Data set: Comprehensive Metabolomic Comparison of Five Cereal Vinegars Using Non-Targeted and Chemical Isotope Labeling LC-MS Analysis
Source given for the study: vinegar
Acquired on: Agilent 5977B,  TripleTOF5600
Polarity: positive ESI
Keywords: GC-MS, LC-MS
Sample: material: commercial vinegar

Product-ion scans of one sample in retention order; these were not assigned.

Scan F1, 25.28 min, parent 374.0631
**TALL (>30%)** 98.984, 252.962, 253.967, 267.001, 268.016, 268.998, 269.993
**MEDIUM (5-30%)** 73.048, 86.099, 252.979, 252.989, 329.012, 358.065
**SHORT (<5%)** 74.047

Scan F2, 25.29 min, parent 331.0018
**TALL (>30%)** 98.984
**MEDIUM (5-30%)** 80.976, 176.992
**SHORT (<5%)** 195.047

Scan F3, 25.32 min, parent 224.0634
**TALL (>30%)** 192.003, 208.031
**MEDIUM (5-30%)** 112.938, 119.998, 133.010, 134.014, 161.947, 163.962, 165.981, 190.997, 207.035
**SHORT (<5%)** 74.051, 115.004

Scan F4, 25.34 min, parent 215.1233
**TALL (>30%)** 97.968, 140.917, 158.923, 170.098, 187.121, 197.121
**MEDIUM (5-30%)** 55.938, 56.947, 67.057

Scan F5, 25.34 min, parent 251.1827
**TALL (>30%)** 80.977, 98.984, 149.029
**MEDIUM (5-30%)** 59.052, 159.018
**SHORT (<5%)** 77.039

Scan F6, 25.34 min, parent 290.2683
**TALL (>30%)** 242.246, 290.265
**MEDIUM (5-30%)** 74.060, 88.077
**SHORT (<5%)** 85.101, 118.089

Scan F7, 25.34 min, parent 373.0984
**TALL (>30%)** 268.998, 357.064
**MEDIUM (5-30%)** 73.049, 151.039, 224.932, 250.965, 250.984, 251.963, 252.964, 267.001, 267.021, 268.003
**SHORT (<5%)** 74.049, 75.046, 180.979

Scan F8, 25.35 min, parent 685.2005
**TALL (>30%)** 222.082, 281.042, 282.051, 341.017, 342.032, 355.070, 356.073, 430.086, 685.201
**MEDIUM (5-30%)** 207.031, 221.090, 225.045, 342.006, 429.093, 429.105, 430.065
**SHORT (<5%)** 147.067

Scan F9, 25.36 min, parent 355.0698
**TALL (>30%)** 73.048, 109.105, 149.137, 250.960, 266.972, 266.994, 295.221
**MEDIUM (5-30%)** 55.060, 73.054, 121.100, 165.067

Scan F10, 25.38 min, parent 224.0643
**TALL (>30%)** 191.999, 208.035
**MEDIUM (5-30%)** 67.937, 73.047, 96.943, 115.998, 118.995, 119.996, 134.011, 137.962, 160.950, 161.952, 163.932, 163.968, 165.985, 190.027, 190.999
**SHORT (<5%)** 57.069, 71.036, 105.067, 134.021, 176.989, 190.991, 207.033, 210.004

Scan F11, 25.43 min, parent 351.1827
**TALL (>30%)** 263.134, 351.181
**MEDIUM (5-30%)** 71.953, 84.961, 98.983, 110.977, 127.006, 274.974, 333.160

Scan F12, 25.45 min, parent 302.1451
**TALL (>30%)** 200.108, 256.167
**MEDIUM (5-30%)** 113.028, 128.063, 129.066, 141.060, 143.079, 143.090, 145.101, 156.080, 160.986, 171.076, 171.084, 171.106, 172.080, 172.105, 186.129, 188.105, 214.130, 217.055, 228.189
**SHORT (<5%)** 235.053

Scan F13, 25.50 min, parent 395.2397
**TALL (>30%)** 335.224, 395.246
**MEDIUM (5-30%)** 195.102
**SHORT (<5%)** 182.996, 195.093, 335.202

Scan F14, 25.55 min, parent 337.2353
**TALL (>30%)** 291.146, 291.161, 337.235
**MEDIUM (5-30%)** 55.059, 168.868, 172.091, 319.239
**SHORT (<5%)** 149.101

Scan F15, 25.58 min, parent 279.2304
**TALL (>30%)** 149.022
**MEDIUM (5-30%)** 65.040, 121.029, 201.045
**SHORT (<5%)** 93.032

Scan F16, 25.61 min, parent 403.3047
**TALL (>30%)** 79.053, 81.074, 93.076, 95.088, 159.120, 161.131, 265.120, 279.222, 279.230, 385.071
**MEDIUM (5-30%)** 67.056, 83.051, 149.137, 243.201, 385.091

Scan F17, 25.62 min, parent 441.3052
**TALL (>30%)** 441.305
**MEDIUM (5-30%)** 178.095, 346.281
**SHORT (<5%)** 55.052, 135.079, 163.073, 164.069, 164.103, 178.086, 247.206, 335.185, 346.244, 353.208, 395.160

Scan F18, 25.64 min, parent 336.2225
**TALL (>30%)** 290.151
**MEDIUM (5-30%)** 91.056, 128.060, 129.073, 143.084, 149.022, 170.099, 171.078, 171.102, 171.112, 172.085
**SHORT (<5%)** 91.050, 103.053

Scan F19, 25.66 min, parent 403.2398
**TALL (>30%)** 109.092, 257.116, 261.222, 279.219, 279.236, 313.101, 367.143, 385.072
**MEDIUM (5-30%)** 67.055, 81.074, 161.138, 179.052, 239.102, 243.210, 243.219, 285.155, 296.071, 297.248, 339.256, 349.151
**SHORT (<5%)** 133.101

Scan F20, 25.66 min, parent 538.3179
**TALL (>30%)** 147.060, 281.050, 283.047, 520.297, 538.314
**MEDIUM (5-30%)** 148.067, 149.061, 207.039, 221.086, 223.065, 265.024, 267.024, 282.051, 282.067, 292.125, 326.940, 326.962, 327.956, 328.951, 328.977, 341.018, 343.014, 350.209, 377.191, 417.016, 417.041, 505.093, 505.120, 520.323
**SHORT (<5%)** 416.225

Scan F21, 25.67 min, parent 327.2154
**TALL (>30%)** 98.984
**MEDIUM (5-30%)** 77.037, 80.974, 152.067, 153.071, 174.987, 215.021, 228.092, 233.039
**SHORT (<5%)** 195.103, 229.098, 251.050

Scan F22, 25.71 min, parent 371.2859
**TALL (>30%)** 250.968, 266.998, 355.071
**MEDIUM (5-30%)** 73.048, 149.044, 178.967, 207.032, 222.937, 248.988, 250.167, 265.024, 268.985, 281.050
**SHORT (<5%)** 83.050, 101.059, 111.044, 129.055, 133.014, 206.994, 285.005

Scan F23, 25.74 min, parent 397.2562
**TALL (>30%)** 337.235, 397.253
**MEDIUM (5-30%)** 211.067
**SHORT (<5%)** 337.211

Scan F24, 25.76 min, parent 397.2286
**TALL (>30%)** 211.061, 337.238, 397.226
**MEDIUM (5-30%)** 317.184, 333.177, 351.179

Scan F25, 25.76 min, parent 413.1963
**TALL (>30%)** 227.039, 241.068, 255.193, 301.136, 335.219, 353.200
**MEDIUM (5-30%)** 295.095

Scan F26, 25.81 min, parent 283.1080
**TALL (>30%)** 154.062, 181.075, 209.069
**MEDIUM (5-30%)** 127.055, 128.042, 164.052, 167.863, 179.061, 181.068, 237.059

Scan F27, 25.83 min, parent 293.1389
**TALL (>30%)** 91.054, 149.021, 219.079
**MEDIUM (5-30%)** 56.944, 65.041, 84.954, 98.972, 122.088, 123.119, 131.012, 134.917, 151.112, 159.000, 171.025, 181.043, 201.010, 201.044, 201.050, 205.112, 205.122, 210.903, 247.053
**SHORT (<5%)** 56.965, 95.089

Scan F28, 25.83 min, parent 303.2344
**TALL (>30%)** 72.940, 128.059, 201.110, 257.167
**MEDIUM (5-30%)** 79.056, 84.963, 113.026, 129.070, 144.092, 184.949, 188.114, 188.858, 189.106, 189.121, 212.885, 220.853

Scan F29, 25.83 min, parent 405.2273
**TALL (>30%)** 405.232
**MEDIUM (5-30%)** 213.032, 369.156
**SHORT (<5%)** 109.100, 149.018, 201.039

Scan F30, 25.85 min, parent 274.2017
**TALL (>30%)** 201.048, 256.264
**MEDIUM (5-30%)** 57.076, 70.069, 77.041, 81.073, 88.078, 95.089, 105.071, 106.085, 119.084, 128.070, 147.118, 157.099, 165.124, 173.050, 180.959, 183.038, 193.125, 211.130, 211.139, 232.888
**SHORT (<5%)** 67.058, 72.084, 84.958, 133.024, 219.059

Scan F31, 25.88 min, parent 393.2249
**TALL (>30%)** 393.230
**MEDIUM (5-30%)** 149.022, 151.028, 333.191, 333.200
**SHORT (<5%)** 133.104

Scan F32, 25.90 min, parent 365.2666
**TALL (>30%)** 365.269
**MEDIUM (5-30%)** 87.106, 133.097
**SHORT (<5%)** 193.111

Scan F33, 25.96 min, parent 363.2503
**TALL (>30%)** 363.250
**MEDIUM (5-30%)** 235.062, 251.048, 261.047
**SHORT (<5%)** 57.074, 77.041, 83.952, 84.960, 107.083, 149.022, 160.994, 217.046, 217.060, 303.202

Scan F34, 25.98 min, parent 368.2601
**TALL (>30%)** 181.072, 209.069, 237.063
**MEDIUM (5-30%)** 122.093, 154.062
**SHORT (<5%)** 150.093

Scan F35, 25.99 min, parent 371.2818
**TALL (>30%)** 73.049, 250.968, 266.998, 355.069
**MEDIUM (5-30%)** 129.054, 207.031, 222.936, 248.989, 265.018, 281.051
**SHORT (<5%)** 101.060, 111.045, 133.014, 149.046, 178.964, 191.000, 205.015, 268.979, 285.008

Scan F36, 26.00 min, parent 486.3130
**TALL (>30%)** 306.248, 306.267, 324.258, 468.298
**MEDIUM (5-30%)** 109.063, 228.116, 305.245, 486.306
**SHORT (<5%)** 110.065

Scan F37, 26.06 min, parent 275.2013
**TALL (>30%)** 84.962, 202.049
**MEDIUM (5-30%)** 55.938, 77.039, 84.968, 117.071, 257.270

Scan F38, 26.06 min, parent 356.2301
**TALL (>30%)** 267.997
**MEDIUM (5-30%)** 121.100, 156.981, 161.091, 191.109, 230.046, 268.017, 314.810
**SHORT (<5%)** 72.088, 144.103, 152.069, 159.122

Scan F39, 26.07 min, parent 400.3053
**TALL (>30%)** 72.082, 144.100, 322.273, 355.101
**MEDIUM (5-30%)** 91.059, 168.102, 337.237, 365.228
**SHORT (<5%)** 74.100

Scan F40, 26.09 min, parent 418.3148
**TALL (>30%)** 71.088, 88.077, 93.069, 106.072, 140.918, 163.148, 165.138, 277.217, 280.235, 295.240, 386.090
**MEDIUM (5-30%)** 160.988, 337.235
